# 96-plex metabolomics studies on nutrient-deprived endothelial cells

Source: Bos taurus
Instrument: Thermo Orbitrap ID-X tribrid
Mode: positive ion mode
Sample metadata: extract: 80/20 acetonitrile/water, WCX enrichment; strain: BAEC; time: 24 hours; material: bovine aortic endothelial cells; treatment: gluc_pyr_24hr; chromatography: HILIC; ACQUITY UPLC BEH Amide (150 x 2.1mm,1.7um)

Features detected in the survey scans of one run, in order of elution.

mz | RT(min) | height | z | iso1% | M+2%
292.413 | 18.21 | 3.1e5 | - | - | -
299.355 | 18.21 | 2.4e5 | - | - | -
303.377 | 18.21 | 2.2e5 | - | - | -
254.304 | 18.21 | 1.3e5 | - | - | -
246.338 | 18.21 | 1.2e5 | - | - | -
254.248 | 18.22 | 8.8e5 | 1 | 17 | 2
294.387 | 18.24 | 2.0e5 | - | - | -
295.316 | 18.24 | 1.5e5 | - | - | -
246.203 | 18.24 | 3.4e5 | - | - | -
246.202 | 18.24 | 1.3e5 | - | - | -
293.414 | 18.26 | 9.3e5 | - | - | -
293.408 | 18.26 | 8.8e5 | - | - | -
295.427 | 18.26 | 6.5e5 | - | - | -
292.414 | 18.26 | 5.4e5 | - | - | -
295.421 | 18.26 | 3.4e5 | - | - | -
292.393 | 18.26 | 3.0e5 | - | - | -
254.263 | 18.27 | 1.4e5 | - | - | -
297.279 | 18.29 | 2.8e5 | - | - | -
299.358 | 18.29 | 1.7e5 | - | - | -
298.352 | 18.29 | 1.6e5 | - | - | -
301.367 | 18.29 | 1.3e5 | - | - | -
293.309 | 18.29 | 1.1e5 | - | - | -
248.242 | 18.29 | 1.0e6 | - | - | -
246.205 | 18.29 | 7.0e5 | - | - | -
298.250 | 18.32 | 5.9e5 | - | - | -
293.404 | 18.32 | 5.5e5 | - | - | -
300.247 | 18.32 | 1.8e5 | - | - | -
297.253 | 18.32 | 1.3e5 | - | - | -
299.315 | 18.32 | 1.2e5 | - | - | -
298.337 | 18.32 | 1.1e5 | - | - | -
245.199 | 18.32 | 4.0e5 | - | - | -
247.344 | 18.32 | 3.7e5 | - | - | -
247.208 | 18.32 | 1.2e5 | - | - | -
256.314 | 18.32 | 1.6e5 | - | - | -
299.283 | 18.34 | 5.9e5 | - | - | -
299.306 | 18.34 | 2.8e5 | - | - | -
297.280 | 18.34 | 2.4e5 | - | - | -
299.256 | 18.34 | 2.2e5 | - | - | -
297.294 | 18.34 | 1.9e5 | - | - | -
292.411 | 18.34 | 1.6e5 | - | - | -
246.338 | 18.34 | 3.9e5 | - | - | -
297.349 | 18.37 | 3.7e5 | - | - | -
297.300 | 18.37 | 1.6e5 | - | - | -
298.289 | 18.37 | 1.6e5 | - | - | -
294.410 | 18.39 | 6.3e5 | - | - | -
297.350 | 18.42 | 3.1e5 | - | - | -
303.317 | 18.42 | 1.9e5 | - | - | -
302.325 | 18.42 | 1.7e5 | - | - | -
293.256 | 18.42 | 1.1e5 | - | - | -
296.330 | 18.45 | 2.6e5 | - | - | -
298.288 | 18.45 | 2.0e5 | - | - | -
297.285 | 18.45 | 2.0e5 | - | - | -
301.176 | 18.45 | 1.3e5 | - | - | -
299.349 | 18.47 | 1.5e5 | - | - | -
294.386 | 18.47 | 1.4e5 | - | - | -
299.283 | 18.50 | 8.2e5 | - | - | -
297.333 | 18.50 | 2.8e5 | 1 | 19 | -
300.353 | 18.50 | 1.6e5 | - | - | -
299.315 | 18.50 | 1.2e5 | - | - | -
298.353 | 18.50 | 1.1e5 | - | - | -
248.267 | 18.50 | 2.1e5 | - | - | -
296.330 | 18.52 | 5.0e5 | - | - | -
297.285 | 18.52 | 1.8e5 | - | - | -
298.288 | 18.52 | 1.8e5 | - | - | -
300.352 | 18.52 | 1.7e5 | - | - | -
298.352 | 18.52 | 1.3e5 | - | - | -
247.263 | 18.52 | 1.1e5 | - | - | -
256.683 | 18.53 | 5.3e5 | 2 | 30 | -
260.702 | 18.53 | 3.4e5 | 2 | 25 | -
257.242 | 18.53 | 1.3e5 | - | - | -
300.240 | 18.55 | 3.3e5 | 1 | 11 | -
299.236 | 18.55 | 2.9e5 | - | - | -
299.234 | 18.55 | 2.1e5 | - | - | -
245.332 | 18.55 | 1.1e5 | - | - | -
247.260 | 18.55 | 1.1e5 | - | - | -
261.334 | 18.56 | 5.8e5 | - | - | -
258.677 | 18.56 | 1.6e5 | 2 | 28 | -
257.674 | 18.56 | 1.1e5 | 2 | 27 | -
297.333 | 18.58 | 2.9e5 | - | - | -
303.326 | 18.58 | 1.5e5 | - | - | -
255.658 | 18.58 | 1.3e5 | 2 | 35 | -
255.228 | 18.59 | 2.3e5 | - | - | -
259.183 | 18.59 | 1.4e5 | - | - | -
256.169 | 18.59 | 1.4e5 | - | - | -
256.677 | 18.59 | 1.3e5 | 1 | 28 | -
296.300 | 18.60 | 2.1e5 | - | - | -
295.316 | 18.60 | 1.9e5 | - | - | -
294.332 | 18.60 | 1.4e5 | - | - | -
248.254 | 18.60 | 2.0e5 | - | - | -
303.359 | 18.63 | 3.0e5 | - | - | -
299.349 | 18.63 | 2.0e5 | - | - | -
249.276 | 18.63 | 3.1e5 | - | - | -
249.279 | 18.63 | 2.9e5 | - | - | -
249.291 | 18.63 | 1.3e5 | - | - | -
250.295 | 18.63 | 1.3e5 | - | - | -
250.282 | 18.64 | 3.4e5 | 1 | 19 | 9
297.304 | 18.65 | 2.0e5 | 1 | 20 | -
293.339 | 18.65 | 1.4e5 | - | - | -
301.276 | 18.65 | 1.4e5 | - | - | -
254.248 | 18.65 | 2.1e5 | 1 | 21 | -
